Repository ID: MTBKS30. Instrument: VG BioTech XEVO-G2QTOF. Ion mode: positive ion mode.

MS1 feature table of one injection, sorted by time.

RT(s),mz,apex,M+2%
328,97.027,3.8e2,-
328,115.038,3.4e2,-
328,557.140,3.1e2,-
328,530.209,2.8e2,-
328,555.143,2.2e2,-
328,135.114,1.7e2,-
328,95.085,1.5e2,-
328,449.229,1.3e2,-
329,1171.354,3.0e2,-
329,249.145,2.1e2,-
329,569.208,2.0e2,-
329,109.101,1.8e2,-
329,1290.354,1.7e2,-
329,293.212,1.6e2,-
329,512.208,1.5e2,-
332,586.226,4.0e2,-
332,133.100,2.3e2,-
332,1134.344,2.2e2,-
332,630.264,2.2e2,-
332,1252.295,2.2e2,-
332,765.112,2.0e2,-
332,121.102,1.9e2,-
332,761.138,1.6e2,-
332,766.134,1.6e2,-
333,763.134,4.7e2,41
333,499.189,4.2e2,-
333,189.160,1.8e2,-
333,125.096,1.4e2,-
335,215.177,2.6e2,-
335,466.187,2.0e2,-
335,971.356,3.9e2,-
335,139.111,3.0e2,-
335,191.145,2.2e2,-
335,153.125,1.2e2,-
336,233.183,1.7e2,-
337,585.176,3.2e2,-
337,971.379,3.2e2,-
337,972.139,2.1e2,-
337,764.218,2.0e2,-
337,147.117,1.7e2,-
338,620.279,3.7e2,-
338,579.186,3.1e2,-
338,869.343,2.5e2,-
338,1294.489,2.5e2,-
338,602.273,2.2e2,-
338,169.975,1.6e2,-
338,181.121,1.5e2,-
338,644.258,2.8e2,-
338,209.118,2.5e2,-
338,110.021,1.2e2,-
340,1305.833,4.4e2,-
340,645.268,2.2e2,-
340,620.296,2.0e2,-
340,1305.479,1.9e2,-
340,102.013,1.4e2,-
340,314.137,1.3e2,-
341,1291.167,4.8e2,-
341,207.137,1.3e2,-
342,572.247,4.4e2,-
342,567.155,2.7e2,-
342,112.015,1.8e2,-
342,157.122,1.6e2,-
343,481.184,3.9e2,-
343,587.171,2.3e2,-
343,153.129,1.9e2,-
343,621.161,1.9e2,-
343,1306.831,1.3e2,-
343,130.048,1.2e2,-
343,655.268,4.5e2,-
343,112.018,3.2e2,-
343,312.572,3.0e2,-
343,251.138,2.7e2,-
343,466.189,2.2e2,-
343,646.264,2.1e2,-
343,1305.503,1.9e2,-
343,639.187,1.9e2,-
344,111.019,5.1e2,-
344,646.276,2.7e2,-
344,648.210,2.0e2,-
344,549.219,1.2e2,-
345,603.182,2.6e2,-
345,771.254,2.5e2,-
345,143.038,2.0e2,-
345,644.273,1.9e2,-
345,147.932,1.8e2,-
345,466.258,1.3e2,-
345,158.002,3.9e2,-
345,128.950,2.0e2,-
345,523.201,1.9e2,-
345,637.224,1.8e2,-
345,127.037,1.2e2,-
346,110.019,2.5e2,-
346,503.213,2.0e2,-
346,183.139,1.6e2,-
346,375.247,1.2e2,-
348,551.288,3.3e2,-
348,547.200,2.9e2,-
349,531.212,5.1e2,-
349,674.215,4.0e2,-
349,1234.351,3.0e2,-
